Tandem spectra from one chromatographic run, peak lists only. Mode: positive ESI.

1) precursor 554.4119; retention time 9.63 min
```
158.9612[96]
214.1564[49]
250.1008[47]
280.8972[63]
325.2300[47]
336.2574[58]
336.9329[47]
352.8892[46]
417.2381[58]
474.3666[48]
507.8350[47]
535.1824[54]
543.3837[100]
551.8752[83]
```

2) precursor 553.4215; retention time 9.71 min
```
106.9439[76]
184.8931[77]
214.1561[87]
226.9489[76]
228.9530[82]
276.1374[90]
314.2483[66]
440.7505[77]
448.1432[81]
518.3462[82]
519.8470[82]
521.3272[69]
550.6295[97]
551.3354[100]
```

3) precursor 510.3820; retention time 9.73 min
```
166.0952[7]
205.0126[6]
263.1879[6]
282.3166[7]
306.8938[9]
380.2939[6]
395.6788[6]
426.9938[7]
476.2888[7]
499.2699[7]
507.3554[10]
507.4522[16]
508.4793[9]
508.5824[100]
```

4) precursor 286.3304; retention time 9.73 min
```
155.1877[42]
159.1370[50]
160.1377[32]
161.0986[43]
163.1511[37]
169.1949[34]
181.0468[31]
183.1684[39]
201.1811[35]
218.9210[42]
261.8981[35]
281.8152[48]
284.2976[100]
284.3354[32]
```

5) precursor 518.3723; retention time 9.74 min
```
190.8809[56]
217.0846[49]
226.8835[39]
314.8510[38]
315.8385[40]
385.1917[38]
477.2144[44]
507.8620[46]
509.2084[37]
515.3481[78]
516.3553[100]
```

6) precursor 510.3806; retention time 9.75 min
```
140.1482[6]
226.9536[10]
276.1446[6]
308.8961[11]
374.8940[14]
438.8774[7]
440.1541[6]
443.8694[7]
495.4485[6]
499.3560[6]
507.4270[6]
507.4729[7]
508.4847[7]
508.5814[100]
```

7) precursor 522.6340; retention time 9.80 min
```
182.9020[24]
210.1133[25]
220.9429[27]
239.2417[28]
388.8843[31]
395.2241[28]
413.2596[32]
418.4998[29]
425.9503[26]
488.2815[30]
488.3365[89]
488.8320[61]
489.3463[27]
520.5839[100]
```

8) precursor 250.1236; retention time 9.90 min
```
184.8876[85]
189.1851[58]
193.1223[64]
205.7822[74]
215.0977[100]
```

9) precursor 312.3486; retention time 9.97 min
```
95.9341[66]
130.1619[65]
158.9636[66]
162.1610[74]
180.9876[68]
199.0272[66]
229.0525[78]
233.9973[100]
243.9428[78]
278.1784[82]
283.0924[72]
293.1790[86]
310.1339[68]
310.1765[69]
```

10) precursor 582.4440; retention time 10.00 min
```
158.9662[48]
226.9492[73]
380.9615[44]
430.9109[51]
442.8855[100]
445.8799[55]
446.8874[51]
484.3354[44]
576.2288[51]
579.5254[91]
579.9274[83]
580.4387[59]
580.5313[56]
580.7760[72]
```

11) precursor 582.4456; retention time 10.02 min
```
134.9992[40]
163.1614[40]
226.9488[79]
262.9136[46]
288.9176[44]
301.2073[43]
301.7187[47]
524.8331[43]
571.9283[48]
579.5269[42]
579.9182[100]
580.4070[61]
580.5304[45]
580.9331[44]
```

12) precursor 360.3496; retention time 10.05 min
```
136.9996[31]
158.9629[72]
226.9498[100]
237.0700[25]
239.2474[25]
292.1952[19]
296.9291[22]
357.1428[25]
```

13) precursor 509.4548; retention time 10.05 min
```
173.1549[67]
193.9670[74]
235.1862[66]
236.9199[59]
245.0974[63]
256.3012[64]
270.3142[77]
308.8883[58]
357.1541[70]
436.0301[62]
447.3349[67]
477.4531[58]
506.5663[100]
507.4221[82]
```

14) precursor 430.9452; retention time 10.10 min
```
109.1056[5]
123.0356[6]
127.1173[6]
128.1245[5]
158.9620[15]
176.2167[6]
226.9509[100]
227.9542[13]
292.9070[6]
361.3203[7]
388.3227[6]
410.7113[5]
429.3202[10]
429.3823[6]
```

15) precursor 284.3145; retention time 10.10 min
```
98.1042[81]
145.1178[91]
146.8370[100]
151.8222[62]
154.1581[91]
204.8959[69]
213.8218[98]
220.1772[86]
236.9661[76]
247.2397[65]
248.2483[64]
```

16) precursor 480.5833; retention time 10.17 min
```
90.9881[100]
162.9172[73]
228.2642[68]
229.2695[85]
270.3285[62]
280.3069[67]
346.2416[77]
393.3502[75]
397.2595[75]
413.2873[67]
432.0953[68]
465.3764[77]
477.3095[73]
478.5451[75]
```

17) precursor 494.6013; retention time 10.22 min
```
158.9645[20]
212.1109[14]
216.9231[12]
226.9486[100]
243.2937[12]
360.1501[11]
361.3030[12]
362.9235[36]
378.8716[17]
424.9027[15]
474.3272[14]
487.6650[12]
491.7783[12]
492.5491[19]
```

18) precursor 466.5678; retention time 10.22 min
```
239.1489[80]
242.2841[89]
243.2800[57]
284.9674[98]
311.8999[93]
313.0432[93]
329.2473[98]
356.8456[93]
386.1721[100]
400.1721[78]
421.0268[96]
```

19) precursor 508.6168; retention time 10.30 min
```
140.9595[61]
174.0331[61]
184.8904[57]
226.9523[67]
238.2535[59]
254.2759[75]
256.2620[100]
256.3001[71]
266.2764[59]
299.2962[69]
306.8976[63]
366.9190[59]
464.9769[57]
470.3651[60]
```

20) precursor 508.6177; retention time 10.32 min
```
184.8847[33]
226.9498[100]
238.1461[32]
242.2792[29]
254.2787[33]
284.2883[57]
305.9809[29]
353.2637[37]
371.1601[35]
372.1698[56]
426.4374[30]
439.1445[44]
467.3136[31]
480.4702[30]
```

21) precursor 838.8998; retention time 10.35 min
```
158.9624[10]
226.9507[100]
288.9159[10]
317.8815[11]
362.9247[16]
368.9876[11]
428.9810[11]
430.9059[15]
494.5648[12]
498.8940[14]
566.8809[18]
610.8751[11]
702.8585[37]
770.8310[17]
```

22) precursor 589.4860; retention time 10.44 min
```
156.0754[65]
226.9522[63]
252.8746[40]
320.8695[62]
347.1785[42]
350.2630[57]
361.3062[47]
362.9194[46]
388.8429[100]
521.0770[41]
555.3388[51]
585.3686[49]
587.4130[91]
587.5426[88]
```

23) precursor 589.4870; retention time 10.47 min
```
158.9629[69]
184.8891[98]
252.8752[100]
337.1538[61]
362.9227[42]
388.8503[60]
391.2059[85]
409.1996[41]
430.9285[52]
456.8393[94]
463.2931[46]
554.3773[65]
587.4158[60]
587.5548[67]
```

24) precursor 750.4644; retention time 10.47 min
```
137.0974[10]
158.9639[11]
226.9497[21]
362.9174[12]
371.1628[10]
494.5801[14]
522.5961[14]
578.8491[10]
694.3572[13]
695.3578[11]
709.3791[100]
710.3831[54]
711.3764[36]
712.3770[10]
```

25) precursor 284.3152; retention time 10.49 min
```
123.0399[73]
156.8107[100]
158.9662[88]
204.1187[92]
208.1359[75]
217.0784[73]
217.8856[73]
233.9123[88]
237.2539[92]
240.9064[73]
245.8770[100]
259.0714[90]
266.8876[93]
279.9972[75]
```

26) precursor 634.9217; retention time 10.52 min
```
158.9646[23]
226.9513[91]
266.0011[9]
277.0450[9]
294.9366[13]
362.9295[75]
382.3148[10]
430.9144[100]
431.9156[8]
498.9033[26]
566.8826[8]
623.4595[8]
625.3989[8]
633.4128[14]
```

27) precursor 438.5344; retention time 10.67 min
```
157.0428[36]
214.2557[59]
240.1537[55]
242.2802[79]
252.8696[34]
259.1135[44]
270.3145[48]
278.1758[40]
371.1560[100]
371.3093[36]
372.1627[35]
373.1588[36]
391.4784[35]
436.2802[35]
```

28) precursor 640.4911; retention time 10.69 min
```
162.9987[51]
179.1080[72]
226.9513[100]
243.1684[69]
254.8702[49]
283.2670[79]
301.1865[55]
301.2141[49]
310.9171[55]
327.1710[52]
528.9121[62]
571.4380[60]
611.4208[93]
637.4853[51]
```

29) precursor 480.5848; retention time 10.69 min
```
206.0368[45]
226.9524[54]
242.2862[45]
254.2828[42]
256.2951[39]
316.8685[38]
329.8366[48]
334.1006[45]
435.3534[49]
441.2947[100]
443.2618[41]
477.4057[53]
477.4753[38]
```

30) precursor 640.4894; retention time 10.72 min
```
96.9248[36]
200.9481[57]
226.9505[100]
228.9621[44]
272.7089[38]
283.2698[42]
306.9045[55]
369.8257[41]
500.9023[48]
577.4468[38]
623.2741[40]
633.5058[39]
637.9816[65]
638.4492[52]
```

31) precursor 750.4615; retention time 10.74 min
```
168.8147[2]
226.9499[4]
320.8648[2]
430.9145[3]
653.3215[2]
693.3508[4]
694.3497[3]
709.3801[100]
710.3839[50]
711.3790[50]
712.3806[19]
713.3865[6]
746.5590[2]
747.8478[2]
```

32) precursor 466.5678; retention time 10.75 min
```
90.9864[53]
226.9485[100]
242.2831[59]
253.0341[49]
301.1624[56]
362.6855[64]
375.4468[67]
397.0022[49]
397.2441[70]
406.9731[52]
420.3254[78]
430.9219[49]
463.7857[79]
464.5057[47]
```

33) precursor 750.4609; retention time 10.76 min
```
226.9513[3]
362.9232[1]
544.8849[1]
653.3159[1]
693.3441[3]
694.3493[2]
695.3445[2]
709.2087[1]
709.3802[100]
710.3821[43]
711.3806[49]
712.3815[17]
712.4697[1]
713.3821[3]
```

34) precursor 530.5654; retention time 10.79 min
```
226.9510[100]
242.9403[11]
291.1352[10]
296.8780[13]
360.3169[10]
362.9262[13]
430.9212[18]
437.1991[10]
495.3289[11]
499.2345[10]
501.8168[12]
506.8312[10]
527.4285[13]
528.5494[15]
```

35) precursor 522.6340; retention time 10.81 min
```
149.1373[19]
184.8903[25]
216.9220[27]
252.8815[33]
270.3145[32]
317.9367[22]
320.8620[100]
373.2184[20]
384.8687[20]
388.8551[28]
430.9231[23]
464.5182[24]
479.4312[22]
520.5790[57]
```

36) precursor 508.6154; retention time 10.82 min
```
170.9681[62]
243.0650[68]
256.2631[68]
270.3132[64]
284.2989[100]
346.7950[65]
361.7813[65]
375.8914[87]
376.8914[68]
410.1319[74]
467.0886[76]
489.8185[64]
506.2727[78]
506.7865[80]
```

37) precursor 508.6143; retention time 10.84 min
```
116.1074[35]
223.0894[37]
226.9486[61]
256.2596[100]
256.2965[55]
284.2943[63]
306.8910[35]
371.1823[43]
389.1778[46]
453.7794[40]
462.1753[39]
480.6591[49]
481.1106[51]
506.5626[52]
```

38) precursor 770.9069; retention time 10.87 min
```
158.9636[21]
189.1686[7]
226.9498[100]
227.9523[10]
289.0904[8]
345.1607[7]
362.9256[26]
430.9132[18]
431.9192[10]
498.8956[39]
499.9048[13]
566.8853[16]
634.8672[17]
705.4969[7]
```

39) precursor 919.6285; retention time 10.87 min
```
158.9627[39]
226.9496[100]
362.9243[45]
430.9080[41]
475.2217[32]
518.2228[47]
579.2607[79]
592.2701[33]
606.2507[35]
607.2568[66]
622.2753[35]
639.2830[35]
640.2717[40]
917.5750[48]
```

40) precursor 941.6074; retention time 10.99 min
```
227.0617[100]
363.0964[46]
431.1210[49]
499.4472[52]
514.4791[71]
540.4769[58]
554.5084[41]
558.4934[45]
585.5262[50]
586.5397[44]
627.5562[46]
643.5552[54]
673.5903[73]
865.9359[51]
```

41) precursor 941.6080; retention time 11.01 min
```
227.0606[100]
499.1394[39]
499.4531[35]
514.4764[48]
537.4863[31]
550.4998[52]
558.4926[60]
571.5030[46]
585.5295[88]
586.5322[48]
627.5563[30]
643.5635[50]
644.5740[35]
897.9796[33]
```

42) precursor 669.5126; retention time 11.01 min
```
159.0388[55]
227.0584[100]
254.2628[25]
363.0978[49]
431.1229[32]
499.1413[23]
537.7083[46]
570.6199[24]
586.1204[28]
599.1702[23]
667.0432[26]
667.3116[29]
667.7207[26]
667.8051[28]
```

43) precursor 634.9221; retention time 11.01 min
```
91.0227[10]
133.1511[9]
159.0404[31]
163.1893[10]
227.0621[100]
239.2031[9]
277.3113[12]
295.0247[9]
295.0882[17]
331.3896[10]
363.1010[67]
409.4623[9]
431.1175[30]
499.1381[12]
```

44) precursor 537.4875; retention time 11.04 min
```
117.8818[60]
269.0967[65]
280.2623[61]
322.2026[59]
337.1040[89]
384.1435[71]
391.9820[65]
401.3260[58]
453.9874[82]
472.0203[71]
494.7714[64]
504.5504[60]
521.8069[63]
534.0917[100]
```

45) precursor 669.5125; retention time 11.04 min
```
159.0395[41]
227.0613[81]
228.0652[30]
295.0767[35]
333.0291[27]
363.0980[57]
370.1808[26]
399.0681[28]
431.1243[45]
431.1618[30]
537.7068[100]
538.7049[33]
635.1761[26]
667.8785[30]
```

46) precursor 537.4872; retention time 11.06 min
```
187.1739[85]
227.0663[100]
266.1074[71]
269.0990[52]
270.0926[52]
337.0078[59]
337.0878[86]
339.1306[65]
405.0053[52]
443.1487[53]
454.0088[54]
472.1833[60]
534.5981[92]
535.5974[68]
```

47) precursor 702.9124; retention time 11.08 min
```
159.0412[25]
227.0606[95]
295.0830[17]
363.0988[39]
431.1202[100]
432.1240[18]
494.8035[16]
499.1363[32]
567.1649[18]
669.7871[23]
670.2878[45]
670.7896[10]
699.3303[16]
699.8328[14]
```

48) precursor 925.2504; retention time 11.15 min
```
478.4937[18]
479.4899[17]
492.4804[19]
507.5127[23]
519.4819[18]
535.5273[21]
536.4971[18]
537.5048[21]
563.5300[19]
564.5361[27]
623.5817[18]
921.0058[60]
922.0057[100]
923.0070[44]
```

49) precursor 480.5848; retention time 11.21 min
```
108.0215[100]
159.0380[91]
284.9506[93]
362.1289[98]
477.5359[82]
478.8113[80]
```

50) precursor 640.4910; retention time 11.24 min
```
113.1476[69]
117.1503[82]
219.0316[69]
222.7454[84]
294.3548[73]
437.3601[71]
507.3761[100]
508.7042[71]
520.8211[63]
520.8529[63]
571.1429[90]
597.3393[77]
607.1630[82]
638.7737[98]
```

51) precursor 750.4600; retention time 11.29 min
```
227.0601[29]
270.2757[11]
431.1398[11]
494.7974[13]
522.8532[11]
583.6790[11]
665.9927[10]
693.6586[16]
709.7202[100]
710.7231[58]
711.7239[66]
712.7271[40]
713.7327[11]
747.2077[13]
```

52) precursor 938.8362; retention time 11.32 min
```
227.0602[60]
498.4445[34]
499.4482[37]
557.4840[91]
558.4904[100]
559.4986[33]
585.5294[58]
586.5335[35]
627.5643[33]
631.5526[33]
643.5631[73]
644.5647[40]
923.9755[36]
924.9734[33]
```

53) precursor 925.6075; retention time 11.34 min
```
159.0379[13]
227.0603[16]
506.5190[17]
507.5146[14]
538.5050[22]
564.5406[13]
565.5366[14]
623.5774[13]
624.5908[12]
921.0096[15]
922.0054[100]
922.4550[14]
923.0134[35]
924.0206[13]
```

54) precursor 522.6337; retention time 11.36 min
```
179.9358[43]
227.0646[100]
321.0151[61]
323.1180[46]
331.0179[64]
389.0368[64]
422.4445[45]
457.0485[45]
481.6684[44]
489.5685[44]
519.7264[50]
520.5549[44]
520.6823[81]
520.8315[94]
```

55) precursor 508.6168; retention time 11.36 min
```
130.0681[75]
190.1403[77]
209.1479[100]
227.0587[75]
242.1148[75]
301.3247[88]
302.3242[69]
341.3776[85]
416.7605[96]
432.6766[69]
460.4058[87]
505.6823[98]
505.7539[71]
506.8557[71]
```

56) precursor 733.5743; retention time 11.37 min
```
159.0408[40]
227.0587[100]
258.7864[28]
363.0946[82]
402.2557[27]
431.1201[89]
494.8061[38]
495.5368[26]
495.8041[34]
499.1358[62]
540.1814[27]
567.1652[26]
698.8307[53]
699.3268[39]
```

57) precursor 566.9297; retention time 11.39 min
```
91.0246[11]
159.0390[51]
176.8016[10]
213.2268[10]
217.0251[11]
227.0621[100]
228.0675[11]
295.0799[39]
321.7171[11]
358.3284[11]
363.0988[36]
364.1014[15]
387.1341[10]
431.1245[37]
```

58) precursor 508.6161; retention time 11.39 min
```
227.0563[87]
259.8252[80]
301.3353[76]
322.0385[75]
371.3464[60]
372.3404[80]
425.3833[85]
467.2092[62]
505.5528[84]
506.6801[75]
506.8092[100]
```

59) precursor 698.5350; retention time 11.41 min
```
159.0419[17]
227.0596[100]
295.0824[16]
363.1053[38]
431.1221[90]
499.1451[22]
567.1637[96]
568.1750[16]
635.1780[49]
670.2927[17]
681.0154[14]
690.5652[16]
696.3477[32]
696.9164[15]
```

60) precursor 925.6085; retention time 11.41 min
```
227.0644[30]
519.4907[14]
520.4847[14]
520.5308[14]
580.5817[17]
647.5630[45]
648.5640[17]
921.0049[15]
922.0149[100]
922.4636[22]
923.0104[33]
923.4564[14]
923.9933[19]
924.0958[13]
```

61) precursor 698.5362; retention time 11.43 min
```
159.0408[15]
227.0607[73]
295.1057[12]
335.3493[9]
363.0990[21]
431.1231[100]
499.1377[23]
567.1611[82]
635.1855[17]
669.7900[13]
695.8678[10]
696.3339[12]
696.8373[22]
696.9799[13]
```

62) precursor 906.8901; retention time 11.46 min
```
159.0391[15]
227.0610[100]
228.0641[12]
295.0791[12]
363.1021[26]
431.1223[16]
499.1414[16]
624.5521[25]
635.1815[26]
703.2020[24]
771.2258[42]
902.9915[20]
903.9963[35]
905.0014[30]
```

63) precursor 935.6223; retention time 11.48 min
```
227.0592[93]
363.0975[46]
431.1226[54]
503.4798[40]
504.4883[49]
567.1616[44]
585.5251[41]
605.5647[56]
608.5473[39]
635.1808[68]
693.6277[46]
703.2015[59]
771.2249[53]
934.0173[100]
```

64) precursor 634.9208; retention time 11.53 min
```
159.0415[65]
227.0595[100]
228.0651[14]
360.3361[11]
361.7658[11]
363.1003[86]
364.1039[23]
431.1196[67]
432.1140[11]
433.1263[12]
499.1439[21]
567.1514[15]
631.7489[19]
631.8527[14]
```

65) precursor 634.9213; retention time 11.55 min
```
159.0391[22]
227.0614[100]
363.0996[66]
364.1098[7]
430.9269[7]
431.1203[84]
432.1259[19]
499.1374[54]
502.7903[7]
564.1378[8]
567.1710[15]
598.6970[8]
632.7530[8]
632.8785[7]
```

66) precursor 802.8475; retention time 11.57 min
```
146.1872[9]
159.0415[16]
199.1291[10]
227.0608[100]
363.0994[14]
421.0927[10]
431.1205[19]
480.7994[9]
499.1422[29]
534.8051[11]
567.1652[11]
631.7894[11]
635.1716[13]
689.0852[9]
```

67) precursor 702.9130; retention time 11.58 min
```
159.0412[19]
227.0601[35]
363.1016[28]
419.4879[6]
431.1218[100]
432.1285[11]
499.1439[28]
567.1592[14]
635.1691[6]
671.2950[7]
699.3260[35]
699.8229[21]
700.3311[10]
700.8297[6]
```

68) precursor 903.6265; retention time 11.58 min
```
159.0406[42]
227.0604[90]
363.1017[37]
499.1429[35]
504.4831[23]
565.5212[24]
591.5520[26]
635.1782[100]
825.9284[51]
826.9429[29]
853.9310[28]
885.9714[80]
886.9794[58]
901.9810[32]
```

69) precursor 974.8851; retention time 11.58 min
```
159.0433[15]
227.0597[87]
343.3521[14]
363.0980[21]
431.1176[39]
494.8033[100]
495.8078[59]
496.8106[17]
567.1672[23]
643.5116[16]
647.5643[21]
703.2169[19]
840.2458[16]
973.0220[23]
```

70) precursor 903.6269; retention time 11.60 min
```
227.0618[100]
431.1271[18]
499.1458[23]
567.1663[23]
635.1843[37]
703.1988[36]
771.2209[17]
825.9294[40]
826.9341[17]
853.9374[28]
854.9515[17]
885.9774[98]
886.9803[60]
887.9824[21]
```

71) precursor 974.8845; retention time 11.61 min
```
227.0596[45]
363.0992[28]
431.1213[30]
494.8055[100]
495.8087[57]
496.8115[11]
499.1401[16]
635.1778[14]
651.5314[12]
729.5877[13]
839.2507[17]
972.0040[19]
972.0288[12]
973.0172[16]
```

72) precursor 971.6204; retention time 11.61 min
```
159.0391[25]
227.0606[100]
295.0816[17]
363.0995[42]
431.1200[17]
494.8022[70]
495.8058[42]
499.1295[9]
614.5487[9]
615.5540[11]
635.1802[8]
703.2010[24]
839.2441[17]
926.9938[11]
```

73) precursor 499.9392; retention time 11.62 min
```
159.0394[28]
163.0243[6]
165.1662[9]
184.9777[10]
219.0213[6]
227.0593[100]
262.2700[6]
295.0856[8]
316.1190[6]
363.1034[24]
389.0525[6]
464.4693[6]
496.8154[28]
497.8155[19]
```

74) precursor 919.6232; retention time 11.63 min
```
227.0596[48]
363.1050[43]
491.4770[59]
518.4855[52]
519.4811[42]
536.4977[70]
563.5383[77]
564.5358[41]
578.5624[75]
591.5392[55]
609.5591[69]
622.5803[100]
623.5870[41]
918.0208[42]
```

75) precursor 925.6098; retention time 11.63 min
```
227.0573[99]
431.1260[56]
504.4892[42]
519.4842[53]
564.5476[41]
579.5736[47]
720.2012[48]
865.9451[64]
893.9473[43]
894.9641[69]
922.0134[100]
922.4527[48]
923.0148[58]
923.9645[44]
```

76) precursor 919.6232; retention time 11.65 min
```
227.0607[35]
477.4941[31]
506.5103[43]
518.4805[100]
535.4913[48]
537.4980[41]
549.5144[36]
563.5356[56]
564.5444[43]
578.5649[48]
591.5454[51]
609.5648[31]
622.5767[43]
918.0178[48]
```

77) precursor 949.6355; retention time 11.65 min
```
479.4684[16]
503.4818[26]
504.4914[17]
507.5195[18]
508.5200[16]
535.5238[39]
536.5338[16]
551.5298[16]
564.5355[14]
565.5543[100]
566.5566[52]
594.5688[14]
652.6025[16]
845.9618[15]
```

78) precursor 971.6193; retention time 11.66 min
```
159.0396[16]
227.0618[46]
295.0805[19]
363.1017[32]
431.1235[22]
494.8032[100]
495.8073[31]
501.4662[26]
587.5350[19]
588.5458[28]
615.5555[30]
616.5577[16]
647.5664[23]
771.2252[25]
```

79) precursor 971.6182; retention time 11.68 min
```
227.0607[72]
363.1062[41]
494.8052[100]
495.8104[41]
501.4730[42]
537.4926[35]
573.5216[30]
587.5511[36]
588.5518[27]
615.5582[39]
616.5528[38]
703.2016[32]
885.9671[34]
954.9990[33]
```

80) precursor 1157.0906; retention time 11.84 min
```
227.0564[18]
261.2514[8]
363.0999[8]
431.1197[13]
457.9827[10]
494.7437[8]
494.8027[100]
495.8080[36]
537.4901[12]
612.5350[8]
614.5480[9]
661.5205[8]
941.9853[16]
972.9960[9]
```

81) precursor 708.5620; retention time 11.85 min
```
227.0594[12]
439.4134[29]
440.4165[15]
495.5026[82]
496.5046[76]
551.5919[66]
552.6004[53]
553.5967[19]
607.6817[18]
663.7744[100]
664.7745[51]
665.7675[14]
705.8043[13]
706.8141[14]
```

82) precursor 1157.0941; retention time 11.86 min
```
159.0403[7]
363.1048[21]
431.1138[12]
494.7126[8]
494.8025[100]
495.8063[60]
495.9398[7]
496.8023[10]
699.6283[11]
726.5334[7]
925.9877[7]
942.0264[9]
943.0063[9]
1087.4050[7]
```

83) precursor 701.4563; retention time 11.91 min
```
159.0417[33]
227.0594[100]
265.2563[12]
431.1213[84]
432.1190[14]
495.9754[14]
499.1478[13]
567.1572[22]
669.7941[27]
670.2897[10]
698.8208[18]
699.3263[20]
699.8339[10]
699.9127[19]
```

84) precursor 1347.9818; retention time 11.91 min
```
227.0619[12]
635.5363[13]
657.5229[21]
658.5321[12]
685.7636[100]
686.7647[37]
687.7769[22]
697.5447[10]
699.6153[10]
711.7050[10]
839.2600[10]
941.9865[13]
947.6221[10]
1096.3245[11]
```

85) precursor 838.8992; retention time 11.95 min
```
159.0398[18]
175.2055[11]
227.0612[100]
335.2526[10]
363.1013[11]
431.1193[25]
567.1603[41]
568.1703[9]
635.1815[19]
647.4866[9]
703.2003[19]
752.8335[9]
771.2297[9]
835.9182[12]
```

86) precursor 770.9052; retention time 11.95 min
```
159.0437[11]
199.2023[10]
227.0601[100]
295.0863[9]
297.1310[10]
363.0940[23]
431.1130[30]
499.1405[28]
500.1407[10]
567.1618[26]
635.1825[14]
643.8403[10]
703.1894[13]
704.3277[10]
```

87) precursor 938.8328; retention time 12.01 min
```
227.0599[26]
431.1176[12]
526.4891[12]
537.4789[11]
553.4907[10]
585.5280[10]
613.5380[17]
639.5640[15]
661.5924[10]
673.5867[13]
699.6150[100]
700.6183[22]
701.6325[10]
924.9708[12]
```

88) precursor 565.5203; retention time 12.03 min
```
159.0401[72]
225.1642[10]
227.0609[96]
228.0621[31]
280.2191[11]
295.0789[47]
363.1040[100]
389.4718[10]
421.8966[11]
431.1257[67]
432.1258[23]
456.6678[10]
563.5897[14]
563.7516[19]
```

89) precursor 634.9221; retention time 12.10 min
```
159.0410[22]
227.0606[100]
228.0649[6]
295.0851[11]
363.1019[91]
364.1014[9]
365.1095[8]
431.1224[78]
432.1247[14]
433.1329[8]
499.1406[23]
567.1625[8]
631.7463[9]
632.7632[6]
```

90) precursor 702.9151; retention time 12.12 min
```
159.0409[15]
227.0601[63]
295.0798[8]
363.1029[26]
431.1208[100]
432.1246[15]
433.1277[11]
494.8050[5]
499.1440[22]
567.1629[21]
635.1838[12]
669.7776[6]
699.3291[7]
699.8424[5]
```

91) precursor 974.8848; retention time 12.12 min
```
227.0612[100]
261.2904[11]
309.2897[13]
363.1019[38]
564.4362[12]
567.1548[23]
587.5312[11]
615.5705[13]
703.1973[36]
771.2276[16]
772.2279[19]
941.2768[11]
971.0146[11]
972.0264[12]
```

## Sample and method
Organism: Cyanobacteria
Mass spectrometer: maXis
Preparation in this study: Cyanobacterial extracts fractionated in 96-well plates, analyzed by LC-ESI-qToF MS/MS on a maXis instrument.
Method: LC-ESI-qToF MS/MS, maXis
Project: Cyanobacteria
